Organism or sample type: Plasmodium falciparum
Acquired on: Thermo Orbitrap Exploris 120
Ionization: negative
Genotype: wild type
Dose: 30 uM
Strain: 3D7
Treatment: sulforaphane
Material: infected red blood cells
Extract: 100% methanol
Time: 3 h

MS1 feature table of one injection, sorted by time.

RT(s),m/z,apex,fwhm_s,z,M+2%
141,641.574,1.0e5,15,-,-
141,499.307,8.6e4,7,-,-
141,382.206,8.1e4,7,-,-
141,95.505,7.3e4,10,-,-
141,535.283,7.2e4,7,-,-
141,469.332,6.9e4,8,-,-
142,473.283,6.8e5,13,1,-
142,489.278,5.5e5,12,1,-
142,806.498,4.4e5,15,-,-
142,701.514,3.9e5,26,1,-
142,561.489,2.1e5,11,1,-
142,747.473,1.8e5,9,-,-
142,731.487,1.7e5,11,-,-
142,403.753,1.6e5,6,-,-
142,95.729,1.5e5,22,-,-
142,391.753,1.5e5,9,-,-
142,866.577,1.2e5,8,-,-
142,596.472,9.6e4,13,-,-
142,87.169,8.7e4,7,-,-
142,390.745,7.9e4,7,-,-
143,911.566,7.6e5,14,1,21
143,857.519,7.2e5,14,1,-
143,404.761,4.1e5,10,2,-
143,909.550,3.6e5,13,-,-
143,392.761,3.5e5,13,2,-
143,90.060,3.1e5,15,-,-
143,780.483,2.1e5,11,1,-
143,92.838,2.0e5,15,-,-
143,416.761,2.0e5,8,2,-
143,319.231,1.9e5,23,-,-
143,882.523,1.7e5,8,-,-
143,756.483,1.6e5,16,-,-
143,721.502,1.5e5,19,-,-
143,400.253,1.5e5,26,-,-
143,90.171,1.3e5,14,-,-
143,379.753,1.3e5,17,-,-
143,427.285,1.2e5,16,-,-
143,515.337,1.2e5,7,-,-
143,681.526,9.3e4,9,-,-
143,89.836,8.4e4,11,-,-
143,456.284,8.3e4,5,-,-
144,758.498,5.3e5,16,1,-
144,807.502,4.0e5,13,-,-
144,849.550,3.5e5,24,1,-
144,831.503,2.7e5,13,-,-
144,855.503,2.5e5,13,1,-
144,341.196,2.4e5,12,-,-
144,393.769,2.3e5,23,-,-
144,87.393,2.3e5,15,-,-
144,421.227,1.6e5,16,-,-
144,395.244,1.5e5,8,-,-
144,1008.736,1.4e5,15,-,-
144,353.215,1.3e5,16,-,-
144,367.231,1.3e5,7,-,-
144,749.588,1.1e5,15,-,-
144,92.726,1.0e5,13,-,-
144,460.798,9.8e4,12,-,-
144,87.505,9.3e4,15,-,-
144,86.285,8.8e4,23,-,-
144,445.296,8.8e4,15,-,-
144,84.502,7.2e4,11,-,-
144,555.442,6.6e4,8,-,-
144,838.562,7.6e5,30,1,-
144,699.498,4.8e5,63,-,-
144,723.498,3.4e5,25,1,-
144,695.466,2.8e5,18,1,-
144,95.953,1.6e5,31,-,-
144,87.617,1.4e5,42,-,-
144,392.255,8.2e4,6,-,-
144,383.353,7.6e4,12,-,-
144,381.247,6.8e4,7,-,-
145,655.422,2.6e5,9,1,-
145,698.485,1.2e5,14,-,-
145,337.311,9.1e4,9,-,-
145,981.717,8.9e4,22,-,-
145,848.539,8.8e4,14,-,-
145,307.212,8.3e4,27,-,-
145,471.275,8.3e4,12,-,-
145,889.574,7.7e4,16,-,-
146,1003.689,3.0e5,16,1,-
146,353.200,2.0e5,27,-,-
146,313.079,1.6e5,36,-,-
146,721.482,1.3e5,26,-,-
146,96.064,7.0e4,15,-,-
147,671.466,5.1e5,20,1,-
147,327.180,3.2e5,25,-,-
147,697.291,1.6e5,14,-,-
147,457.296,1.4e5,14,-,-
147,327.191,1.3e5,19,-,-
148,255.224,1.2e5,5,-,-
148,400.289,1.0e5,8,-,-
148,719.467,6.7e4,13,-,-
149,697.482,2.5e5,22,-,-
149,309.175,2.3e5,14,-,-
149,1007.732,1.5e5,56,-,-
150,265.148,7.7e5,25,1,-
150,989.673,3.3e5,14,1,-
150,1017.705,2.6e5,14,1,-
150,1033.748,1.1e5,28,-,-
150,84.835,8.0e4,10,-,-
